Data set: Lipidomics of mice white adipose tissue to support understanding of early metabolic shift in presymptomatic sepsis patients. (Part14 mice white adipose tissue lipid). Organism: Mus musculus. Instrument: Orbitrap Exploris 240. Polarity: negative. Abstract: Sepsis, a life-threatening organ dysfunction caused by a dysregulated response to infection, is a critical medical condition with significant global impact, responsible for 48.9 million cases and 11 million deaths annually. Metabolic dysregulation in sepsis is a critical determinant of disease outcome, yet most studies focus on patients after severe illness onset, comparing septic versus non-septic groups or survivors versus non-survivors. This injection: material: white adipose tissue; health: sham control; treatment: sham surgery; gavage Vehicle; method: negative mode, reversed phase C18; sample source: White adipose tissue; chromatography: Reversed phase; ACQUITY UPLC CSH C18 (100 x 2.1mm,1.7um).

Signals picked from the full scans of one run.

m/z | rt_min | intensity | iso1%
744.047 | 4.64 | 2.3e5 | 75
725.121 | 4.64 | 1.6e5 | 58
257.819 | 4.64 | 1.4e5 | -
829.134 | 4.65 | 2.2e5 | 68
303.939 | 4.65 | 1.5e5 | -
669.120 | 4.65 | 1.4e5 | 66
848.058 | 4.66 | 4.9e5 | 70
858.087 | 4.66 | 4.2e5 | 76
579.070 | 4.66 | 1.2e5 | 58
207.837 | 4.70 | 5.0e5 | -
695.130 | 4.73 | 3.5e5 | -
704.026 | 4.73 | 3.5e5 | 51
714.054 | 4.73 | 2.5e5 | 61
697.128 | 4.73 | 1.6e5 | -
924.024 | 4.74 | 1.9e5 | -
922.027 | 4.75 | 7.0e5 | -
944.066 | 4.75 | 5.9e5 | -
942.067 | 4.75 | 5.5e5 | -
898.080 | 4.75 | 4.9e5 | -
907.060 | 4.75 | 4.0e5 | 80
881.060 | 4.75 | 2.0e5 | -
790.146 | 4.75 | 1.3e5 | -
890.091 | 4.76 | 4.3e5 | 66
953.098 | 4.76 | 2.6e5 | -
732.065 | 4.76 | 2.5e5 | -
824.182 | 4.76 | 2.2e5 | -
838.176 | 4.77 | 4.1e5 | -
638.834 | 4.77 | 2.5e5 | -
201.071 | 4.78 | 5.4e5 | -
243.053 | 4.78 | 4.5e5 | -
507.121 | 4.78 | 4.0e5 | -
923.142 | 4.78 | 4.0e5 | -
915.193 | 4.78 | 3.9e5 | -
227.491 | 4.78 | 3.3e5 | -
570.846 | 4.78 | 3.1e5 | -
434.872 | 4.78 | 2.6e5 | -
889.173 | 4.78 | 2.4e5 | -
502.859 | 4.78 | 2.3e5 | -
865.194 | 4.78 | 2.0e5 | -
917.083 | 4.78 | 1.9e5 | -
828.196 | 4.79 | 9.2e5 | -
857.115 | 4.79 | 8.5e5 | 63
203.074 | 4.79 | 6.8e5 | -
878.157 | 4.79 | 6.4e5 | -
871.183 | 4.79 | 4.9e5 | 70
886.115 | 4.79 | 4.7e5 | 82
440.888 | 4.79 | 4.4e5 | -
916.191 | 4.79 | 3.9e5 | -
839.174 | 4.79 | 3.5e5 | -
847.161 | 4.79 | 3.2e5 | -
581.140 | 4.79 | 3.1e5 | -
946.063 | 4.79 | 3.0e5 | -
837.174 | 4.79 | 2.9e5 | -
901.079 | 4.79 | 2.9e5 | -
907.111 | 4.79 | 2.7e5 | -
941.146 | 4.79 | 2.6e5 | -
729.177 | 4.79 | 2.6e5 | -
227.497 | 4.79 | 2.2e5 | -
784.188 | 4.79 | 2.1e5 | -
905.062 | 4.81 | 4.1e5 | -
952.095 | 4.81 | 3.9e5 | -
960.072 | 4.81 | 3.8e5 | -
847.205 | 4.81 | 3.6e5 | -
970.100 | 4.81 | 3.1e5 | -
785.185 | 4.81 | 2.9e5 | -
505.123 | 4.81 | 2.7e5 | -
847.086 | 4.82 | 4.1e5 | 82
864.192 | 4.82 | 2.4e5 | -
931.073 | 4.82 | 2.0e5 | -
879.155 | 4.83 | 3.6e5 | -
880.061 | 4.83 | 3.4e5 | -
899.080 | 4.83 | 2.7e5 | -
945.066 | 4.84 | 3.4e5 | -
943.069 | 4.85 | 3.8e5 | -
917.166 | 4.85 | 2.2e5 | -
954.096 | 4.85 | 1.5e5 | -
915.087 | 4.85 | 1.5e5 | 82
918.032 | 4.86 | 6.6e5 | 69
923.028 | 4.86 | 3.9e5 | -
890.091 | 4.86 | 2.8e5 | -
881.061 | 4.86 | 2.7e5 | -
920.030 | 4.87 | 9.7e5 | 68
906.063 | 4.87 | 3.3e5 | -
928.067 | 4.87 | 1.8e5 | -
936.091 | 4.87 | 1.3e5 | -
893.148 | 4.88 | 1.5e5 | -
695.129 | 4.89 | 5.1e5 | 51
704.026 | 4.89 | 4.7e5 | 48
714.054 | 4.89 | 3.3e5 | 52
695.994 | 4.89 | 1.5e5 | 44
724.082 | 4.89 | 1.3e5 | 39
857.131 | 4.95 | 7.8e5 | 73
699.095 | 4.95 | 2.8e5 | 71
974.019 | 4.95 | 2.7e5 | 62
808.036 | 4.95 | 2.0e5 | 52
819.066 | 4.95 | 1.7e5 | -
879.038 | 4.95 | 1.7e5 | 78
934.066 | 4.96 | 7.1e5 | 74
877.114 | 4.96 | 6.1e5 | 66
938.090 | 4.96 | 5.6e5 | 76
806.135 | 4.96 | 4.2e5 | 79
871.007 | 4.96 | 3.5e5 | 51
949.119 | 4.96 | 2.6e5 | 77
799.140 | 4.96 | 2.4e5 | 52
912.018 | 4.96 | 2.3e5 | 79
870.007 | 4.96 | 2.1e5 | -
920.166 | 4.96 | 1.6e5 | 62
581.049 | 4.96 | 1.5e5 | -
653.088 | 4.96 | 1.4e5 | -
787.147 | 4.96 | 1.3e5 | 76
903.980 | 4.97 | 1.2e6 | 75
779.115 | 4.97 | 7.5e5 | 64
930.058 | 4.97 | 3.5e5 | 84
820.064 | 4.97 | 2.7e5 | 52
948.118 | 4.97 | 2.6e5 | -
869.009 | 4.97 | 2.1e5 | -
937.014 | 4.97 | 2.1e5 | 63
965.990 | 4.97 | 1.9e5 | 67
203.074 | 4.97 | 1.8e5 | -
964.991 | 4.97 | 1.3e5 | -
818.066 | 4.98 | 3.0e5 | -
990.025 | 5.00 | 1.3e5 | 62
920.031 | 5.03 | 2.1e5 | 61
848.058 | 5.07 | 2.2e5 | 64
858.087 | 5.07 | 1.9e5 | 69
803.105 | 5.13 | 2.2e5 | 73
929.968 | 5.13 | 1.7e5 | 78
927.971 | 5.13 | 1.3e5 | 91
953.121 | 5.15 | 2.6e5 | 89
937.999 | 5.15 | 1.3e5 | 69
502.138 | 5.16 | 1.7e5 | -
849.111 | 5.16 | 1.6e5 | 60
788.073 | 5.17 | 5.8e5 | 67
798.101 | 5.17 | 2.5e5 | 53
653.180 | 5.17 | 1.4e5 | -
563.130 | 5.18 | 1.0e6 | 45
728.108 | 5.18 | 1.0e6 | 57
667.135 | 5.18 | 8.5e5 | 49
695.994 | 5.18 | 8.2e5 | 50
769.147 | 5.18 | 3.3e5 | 59
778.045 | 5.18 | 3.1e5 | 50
720.079 | 5.18 | 2.5e5 | -
782.040 | 5.18 | 2.2e5 | 40
698.992 | 5.18 | 1.9e5 | -
745.113 | 5.18 | 1.8e5 | 57
229.874 | 5.18 | 1.7e5 | -
689.157 | 5.18 | 1.7e5 | -
679.046 | 5.18 | 1.5e5 | 53
699.990 | 5.18 | 1.4e5 | 37
718.046 | 5.19 | 7.3e5 | 42
764.037 | 5.19 | 5.1e5 | 72
738.135 | 5.19 | 5.1e5 | 64
210.950 | 5.19 | 4.5e5 | -
774.065 | 5.19 | 2.5e5 | 56
709.181 | 5.19 | 2.4e5 | 50
461.116 | 5.19 | 2.2e5 | 48
727.032 | 5.19 | 1.8e5 | 57
696.092 | 5.19 | 1.5e5 | 48
722.076 | 5.19 | 1.4e5 | 49
686.060 | 5.19 | 1.4e5 | 66
693.997 | 5.20 | 6.5e5 | 54
702.030 | 5.20 | 2.9e5 | 49
712.058 | 5.20 | 2.9e5 | 63
754.008 | 5.20 | 2.5e5 | 52
789.144 | 5.21 | 1.1e6 | 71
697.992 | 5.21 | 4.8e5 | -
671.099 | 5.21 | 4.6e5 | 64
916.007 | 5.21 | 4.0e5 | 60
914.009 | 5.21 | 3.0e5 | 78
907.115 | 5.21 | 1.7e5 | -
662.084 | 5.21 | 1.4e5 | -
676.046 | 5.21 | 1.3e5 | -
935.083 | 5.21 | 1.2e5 | 80
579.161 | 5.21 | 1.2e5 | 48
493.242 | 5.22 | 1.9e5 | -
926.041 | 5.22 | 1.8e5 | 77
221.889 | 5.22 | 1.3e5 | -
729.031 | 5.22 | 1.3e5 | -
934.084 | 5.22 | 1.3e5 | -
721.077 | 5.22 | 1.3e5 | -
998.093 | 5.23 | 1.4e5 | 65
996.096 | 5.23 | 1.3e5 | 95
219.845 | 5.24 | 6.5e5 | -
840.009 | 5.28 | 6.2e5 | 69
755.115 | 5.28 | 2.4e5 | 68
827.982 | 5.28 | 2.1e5 | 56
829.116 | 5.28 | 2.1e5 | 63
838.011 | 5.29 | 5.0e5 | 66
829.980 | 5.29 | 2.9e5 | 62
774.039 | 5.29 | 2.1e5 | 51
219.892 | 5.29 | 1.4e5 | -
848.040 | 5.30 | 2.3e5 | -
850.037 | 5.30 | 2.0e5 | 54
257.819 | 5.30 | 1.9e5 | -
378.918 | 5.30 | 1.7e5 | -
876.038 | 5.31 | 6.1e5 | -
929.016 | 5.31 | 2.3e5 | -
902.038 | 5.31 | 1.9e5 | -
815.141 | 5.32 | 4.0e5 | -
832.112 | 5.32 | 3.4e5 | -
816.142 | 5.32 | 3.3e5 | -
653.087 | 5.32 | 3.1e5 | 46
201.071 | 5.32 | 2.1e5 | -
919.030 | 5.32 | 2.1e5 | 81
810.036 | 5.32 | 1.8e5 | -
744.226 | 5.32 | 1.8e5 | -
227.493 | 5.32 | 1.7e5 | -
917.024 | 5.32 | 1.7e5 | 80
946.019 | 5.32 | 1.7e5 | -
789.144 | 5.33 | 1.1e6 | -
790.145 | 5.33 | 9.2e5 | 64
203.087 | 5.33 | 7.4e5 | -
891.008 | 5.33 | 5.1e5 | 58
866.007 | 5.33 | 4.6e5 | 65
802.122 | 5.33 | 2.7e5 | -
903.115 | 5.33 | 2.7e5 | 87
930.013 | 5.33 | 2.5e5 | -
803.121 | 5.33 | 2.5e5 | -
905.978 | 5.33 | 2.4e5 | 53
824.545 | 5.33 | 2.1e5 | 61
928.014 | 5.33 | 1.8e5 | -
939.042 | 5.33 | 1.6e5 | -
887.056 | 5.33 | 1.5e5 | -
731.177 | 5.33 | 1.4e5 | -
879.090 | 5.33 | 1.4e5 | -
948.018 | 5.33 | 1.4e5 | -
912.014 | 5.33 | 1.3e5 | -
593.122 | 5.33 | 1.3e5 | -
833.034 | 5.34 | 5.3e5 | 78
831.112 | 5.34 | 3.9e5 | -
877.038 | 5.34 | 3.8e5 | -
817.139 | 5.34 | 2.9e5 | 40
203.074 | 5.34 | 2.5e5 | -
729.178 | 5.34 | 2.5e5 | -
804.120 | 5.34 | 2.3e5 | 63
903.036 | 5.34 | 2.2e5 | -
489.829 | 5.34 | 1.5e5 | -
321.904 | 5.34 | 1.4e5 | -
800.142 | 5.34 | 1.2e5 | -
901.037 | 5.35 | 3.1e5 | -
905.052 | 5.35 | 1.7e5 | 42
903.980 | 5.35 | 1.7e5 | -
745.549 | 5.37 | 3.7e5 | 65
365.884 | 5.37 | 1.9e5 | -
771.518 | 5.39 | 2.2e5 | 43
808.037 | 5.39 | 1.3e5 | 72
924.057 | 5.41 | 1.9e5 | -
925.057 | 5.42 | 1.8e5 | 94
934.082 | 5.42 | 1.5e5 | 82
845.076 | 5.43 | 2.4e5 | 60
846.155 | 5.43 | 2.1e5 | 69
730.178 | 5.43 | 1.8e5 | -
838.124 | 5.43 | 1.4e5 | 49
1018.020 | 5.44 | 3.8e5 | 91
818.030 | 5.44 | 3.5e5 | 34
1430.273 | 5.44 | 2.0e5 | 69
827.226 | 5.44 | 1.2e5 | 75
803.105 | 5.45 | 7.2e5 | 75
1030.047 | 5.45 | 7.0e5 | 68
1007.148 | 5.45 | 6.6e5 | 85
1028.049 | 5.45 | 6.3e5 | 90
1020.018 | 5.45 | 5.6e5 | 64
929.132 | 5.45 | 3.8e5 | 80
1010.132 | 5.45 | 3.6e5 | 85
1438.303 | 5.45 | 3.4e5 | 104
785.180 | 5.45 | 2.9e5 | 60
297.047 | 5.45 | 2.6e5 | 26
1038.078 | 5.45 | 2.4e5 | 87
876.152 | 5.45 | 2.3e5 | 55
874.050 | 5.45 | 1.8e5 | 46
835.047 | 5.45 | 1.4e5 | 58
857.182 | 5.45 | 1.3e5 | 70
741.213 | 5.45 | 1.3e5 | 53
842.127 | 5.46 | 7.0e5 | 69
956.151 | 5.46 | 5.1e5 | 74
931.130 | 5.46 | 4.2e5 | 58
820.073 | 5.46 | 2.8e5 | 62
872.052 | 5.46 | 1.3e5 | 74
371.066 | 5.46 | 1.2e5 | -
884.053 | 5.48 | 4.2e5 | 62
830.104 | 5.48 | 1.7e5 | -
882.054 | 5.49 | 2.8e5 | 80
883.053 | 5.50 | 2.2e5 | -
892.083 | 5.57 | 5.8e5 | 87
891.008 | 5.57 | 2.5e5 | 60
833.035 | 5.57 | 1.6e5 | 70
831.112 | 5.57 | 1.5e5 | -
953.122 | 5.57 | 1.4e5 | -
955.121 | 5.57 | 1.3e5 | -
857.131 | 5.58 | 9.0e5 | 74
779.115 | 5.58 | 8.0e5 | 78
789.144 | 5.58 | 3.4e5 | 67
902.113 | 5.58 | 2.9e5 | 64
866.008 | 5.58 | 2.5e5 | 64
901.037 | 5.58 | 2.2e5 | 53
816.140 | 5.58 | 1.5e5 | 66
930.013 | 5.58 | 1.4e5 | 45
947.020 | 5.58 | 1.2e5 | 91
806.135 | 5.60 | 7.1e5 | 76
876.038 | 5.60 | 3.0e5 | 84
815.139 | 5.60 | 1.5e5 | -
209.834 | 5.63 | 1.9e5 | -
221.889 | 5.63 | 1.4e5 | -
303.939 | 5.67 | 1.7e5 | -
255.822 | 5.67 | 1.6e5 | -
1038.078 | 5.70 | 4.6e5 | 86
932.130 | 5.70 | 1.3e5 | -
1020.018 | 5.71 | 7.7e5 | 66
1009.124 | 5.71 | 6.2e5 | 86
1018.020 | 5.71 | 6.2e5 | 83
1007.148 | 5.71 | 2.8e5 | 84
957.153 | 5.71 | 2.2e5 | 76
929.133 | 5.71 | 1.8e5 | 80
1066.025 | 5.71 | 1.5e5 | 56
207.837 | 5.72 | 5.2e5 | -
956.154 | 5.72 | 2.2e5 | -
261.892 | 5.72 | 1.9e5 | -
263.889 | 5.72 | 1.5e5 | -
874.559 | 5.73 | 1.3e5 | 59
883.533 | 5.76 | 1.5e5 | 56
801.119 | 5.77 | 1.4e5 | -
848.040 | 5.78 | 1.1e6 | 64
870.001 | 5.78 | 4.7e5 | 54
868.003 | 5.78 | 3.4e5 | 65
858.068 | 5.78 | 2.6e5 | 49
859.110 | 5.78 | 2.3e5 | 79
857.131 | 5.78 | 2.1e5 | 65
789.144 | 5.78 | 1.9e5 | 79
862.096 | 5.78 | 1.9e5 | 57
919.076 | 5.78 | 1.3e5 | 73
829.980 | 5.79 | 7.1e5 | 56
827.982 | 5.79 | 5.1e5 | 66
882.060 | 5.79 | 2.3e5 | 86
937.999 | 5.79 | 2.0e5 | 88
929.967 | 5.79 | 1.4e5 | 74
944.020 | 5.81 | 2.8e5 | 72
952.051 | 5.81 | 2.8e5 | 76
817.158 | 5.81 | 2.3e5 | 71
990.026 | 5.81 | 1.6e5 | 66
979.996 | 5.81 | 1.3e5 | 71
863.162 | 5.82 | 3.3e5 | 85
942.024 | 5.82 | 2.3e5 | 81
774.528 | 5.82 | 1.7e5 | 46
746.120 | 5.82 | 1.2e5 | -
205.840 | 5.83 | 5.7e5 | -
217.866 | 5.83 | 2.7e5 | -
979.129 | 5.83 | 1.3e5 | -
305.936 | 5.84 | 1.2e5 | -
1018.020 | 5.87 | 1.1e6 | 87
1009.125 | 5.87 | 1.1e6 | 86
1038.078 | 5.87 | 7.7e5 | 91
931.130 | 5.87 | 4.3e5 | 62
956.151 | 5.87 | 4.2e5 | 84
849.111 | 5.87 | 1.9e5 | 78
803.105 | 5.88 | 1.1e6 | 72
1007.148 | 5.88 | 6.3e5 | 78
929.132 | 5.88 | 3.8e5 | 80
1066.026 | 5.88 | 1.5e5 | 59
768.016 | 5.90 | 5.2e5 | 67
798.101 | 5.90 | 2.2e5 | 54
788.073 | 5.91 | 8.7e5 | 59
770.013 | 5.91 | 7.3e5 | 54
782.040 | 5.91 | 6.9e5 | 40
733.549 | 5.91 | 1.3e5 | 60
894.084 | 5.96 | 3.0e5 | -
893.087 | 5.96 | 2.7e5 | -
562.184 | 5.96 | 1.7e5 | 38
939.161 | 5.97 | 2.5e5 | -
564.181 | 5.97 | 1.9e5 | 31
572.212 | 5.97 | 1.9e5 | 47
940.161 | 5.99 | 2.4e5 | 81
894.010 | 5.99 | 1.7e5 | -
889.062 | 6.00 | 7.6e5 | 85
903.114 | 6.00 | 1.5e5 | -
917.011 | 6.00 | 1.4e5 | -
930.014 | 6.00 | 1.3e5 | -
806.135 | 6.01 | 1.1e6 | 67
876.039 | 6.01 | 3.3e5 | 57
831.113 | 6.01 | 2.2e5 | 75
299.002 | 6.01 | 2.0e5 | -
816.140 | 6.01 | 1.9e5 | -
815.140 | 6.01 | 1.8e5 | -
914.010 | 6.01 | 1.6e5 | 80
671.100 | 6.01 | 1.5e5 | 67
924.037 | 6.01 | 1.3e5 | 69
905.978 | 6.03 | 3.4e5 | 70
866.008 | 6.03 | 2.9e5 | 77
903.980 | 6.03 | 2.5e5 | 68
802.123 | 6.03 | 1.6e5 | -
895.014 | 6.03 | 1.4e5 | 65
902.038 | 6.03 | 1.2e5 | 77
888.061 | 6.04 | 1.1e6 | -
800.544 | 6.04 | 6.6e5 | 48
891.011 | 6.04 | 3.2e5 | 76
824.068 | 6.04 | 1.7e5 | 49
904.114 | 6.04 | 1.4e5 | 90
902.113 | 6.04 | 1.4e5 | -
928.015 | 6.04 | 1.4e5 | 82
948.019 | 6.04 | 1.4e5 | -
946.019 | 6.04 | 1.2e5 | 81
